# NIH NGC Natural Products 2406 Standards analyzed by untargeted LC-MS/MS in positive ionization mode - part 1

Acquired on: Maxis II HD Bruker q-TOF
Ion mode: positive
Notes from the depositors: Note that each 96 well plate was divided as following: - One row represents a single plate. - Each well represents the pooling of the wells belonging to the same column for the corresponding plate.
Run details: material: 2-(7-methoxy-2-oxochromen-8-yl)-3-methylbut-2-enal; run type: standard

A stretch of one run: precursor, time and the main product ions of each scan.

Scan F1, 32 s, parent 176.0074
72.989:3 76.999:7 85.969:3 86.002:19 86.989:8 87.923:3 95.008:100 95.996:6 97.995:5 104.012:28 107.006:3 116.003:25 125.007:3 146.006:8

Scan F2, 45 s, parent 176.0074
75.040:8 77.000:7 86.002:65 86.996:17 92.957:5 95.008:100 95.997:12 104.014:61 106.999:5 116.004:21 116.991:8 125.012:9 136.999:6 146.005:5

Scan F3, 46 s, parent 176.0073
76.997:14 86.003:50 86.994:11 95.008:100 96.005:4 104.012:17 106.923:5 106.998:12 116.004:19 116.997:7 125.009:14 136.967:5 145.986:4 146.004:5

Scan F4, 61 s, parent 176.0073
76.998:42 86.002:35 86.990:15 95.009:100 95.999:15 97.995:7 100.983:6 102.953:6 104.013:24 107.000:13 116.005:28 125.011:11 136.999:7 146.006:15

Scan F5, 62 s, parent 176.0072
76.997:31 77.988:8 86.004:62 86.990:16 87.996:4 92.916:4 95.009:100 95.997:9 97.001:4 104.014:60 116.003:17 118.991:2 125.012:12 146.004:5

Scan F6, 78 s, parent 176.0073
72.990:3 76.997:20 77.986:8 86.003:37 95.009:100 96.010:4 97.000:4 103.988:4 104.013:32 106.999:10 109.970:4 116.005:38 125.010:16 146.010:6

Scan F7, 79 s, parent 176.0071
76.997:6 82.000:5 86.003:29 86.970:4 95.009:100 96.001:11 99.007:11 104.015:24 106.999:8 108.995:4 116.005:24 118.948:5 137.005:9 146.006:13

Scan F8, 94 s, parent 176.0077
76.998:15 77.988:10 86.003:54 86.994:21 87.998:4 95.009:100 95.996:8 97.005:3 100.939:4 104.014:37 115.978:4 116.005:24 125.011:9 146.007:10

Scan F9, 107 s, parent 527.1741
79.020:100 107.019:11 123.042:23 151.071:11 153.055:51 154.060:12 155.069:57 156.075:16 164.048:20 179.071:15 185.080:61 251.089:26 448.103:19 449.051:13

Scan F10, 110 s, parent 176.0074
76.999:10 86.003:51 94.978:4 95.009:100 95.996:4 97.997:4 99.006:4 104.013:35 107.001:14 108.995:8 113.014:4 116.006:48 125.011:8 146.008:10

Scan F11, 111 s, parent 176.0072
69.989:5 76.997:4 77.987:4 78.994:3 79.021:5 81.998:4 86.002:40 86.992:8 95.009:100 95.999:17 104.014:37 116.006:41 125.012:7 146.007:17

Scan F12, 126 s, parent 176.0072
76.997:14 77.986:6 86.003:59 86.994:9 95.009:100 96.005:2 97.993:3 104.015:40 107.001:5 116.007:11 119.918:2 125.009:5 137.004:2 146.007:10

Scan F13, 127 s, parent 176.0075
76.998:22 77.986:8 86.003:59 86.992:22 94.985:6 95.008:100 96.002:9 104.014:25 107.001:7 116.006:33 118.989:5 120.961:4 125.011:15 146.007:4

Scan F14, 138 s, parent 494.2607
156.074:15 159.037:17 196.086:28 203.142:15 213.024:15 219.035:18 220.128:15 241.039:17 249.068:20 257.106:17 283.085:18 288.115:16 336.166:100 336.669:30

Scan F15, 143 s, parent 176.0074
76.998:4 77.990:5 78.991:3 86.003:56 86.089:3 95.009:100 96.000:13 104.014:32 105.006:5 106.999:13 109.988:8 116.005:20 117.005:4 146.007:5

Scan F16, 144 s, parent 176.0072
77.983:2 77.999:3 78.995:3 85.900:3 86.003:25 86.994:14 95.008:100 96.005:11 104.015:16 107.991:3 116.005:17 125.013:2 137.005:4 146.007:6

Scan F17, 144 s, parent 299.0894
115.054:29 131.048:13 137.021:78 155.060:16 179.083:19 207.079:21 210.070:36 234.069:14 238.063:13 263.059:15 264.072:16 266.058:26 281.083:100 282.079:25

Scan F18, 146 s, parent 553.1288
119.047:4 131.050:10 137.046:4 161.087:3 187.038:91 188.042:5 205.052:3 214.108:5 257.029:4 391.080:100 392.084:23 448.043:4 456.086:3 536.287:3

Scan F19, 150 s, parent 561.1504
119.048:6 123.047:5 133.030:11 137.019:5 147.044:88 148.047:5 161.023:74 162.024:5 165.054:51 166.064:6 207.081:5 253.089:7 281.080:100 282.085:12

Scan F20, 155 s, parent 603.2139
227.031:11 313.104:100 314.108:11

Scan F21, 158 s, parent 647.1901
85.031:4 193.022:4 281.076:9 283.062:48 284.062:7 329.108:11 335.092:9 336.083:5 337.104:10 353.100:100 354.079:5 354.116:14 395.117:6 499.423:4

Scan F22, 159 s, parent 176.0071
77.988:7 86.003:69 86.994:16 95.009:100 95.047:7 96.006:38 104.013:22 104.998:6 107.002:19 107.991:6 109.987:8 116.006:66 125.011:12 146.008:12

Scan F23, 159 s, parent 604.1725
97.026:6 107.050:2 137.022:17 150.028:2 165.053:100 166.058:14 327.913:2 347.186:3 475.120:17

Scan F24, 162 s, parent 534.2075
131.049:20 132.051:3 159.046:4 161.063:4 189.054:100 190.059:8 201.056:3 203.031:5 203.069:7 231.099:37 232.103:5 241.083:2 259.096:65 260.099:8

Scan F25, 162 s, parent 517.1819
118.075:14 131.049:52 148.050:20 154.047:16 159.046:16 160.046:13 173.061:15 189.051:100 190.057:19 229.001:25 231.102:31 259.093:39 264.076:14 333.068:15

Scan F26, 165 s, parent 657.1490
97.029:3 122.035:3 137.022:3 139.038:5 165.054:100 166.057:11 189.018:5 207.025:10 213.118:2 545.136:20

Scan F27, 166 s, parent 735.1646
97.029:7 137.024:4 139.041:3 165.054:100 166.055:7 189.015:4 207.028:15 545.136:19 546.134:2

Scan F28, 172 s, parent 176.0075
76.998:19 86.004:39 86.991:11 94.989:9 95.010:100 95.997:10 97.998:4 104.011:17 107.001:17 116.005:13 116.999:8 125.011:20 137.002:9 146.008:8

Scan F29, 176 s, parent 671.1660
97.028:6 139.037:3 161.022:3 165.054:100 166.058:9 189.017:14 221.045:12 329.175:2 559.144:11

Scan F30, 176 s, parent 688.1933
97.029:10 161.020:4 165.028:3 165.054:100 166.057:4 189.016:11 190.026:5 201.098:2 221.045:18 559.148:11 560.149:3
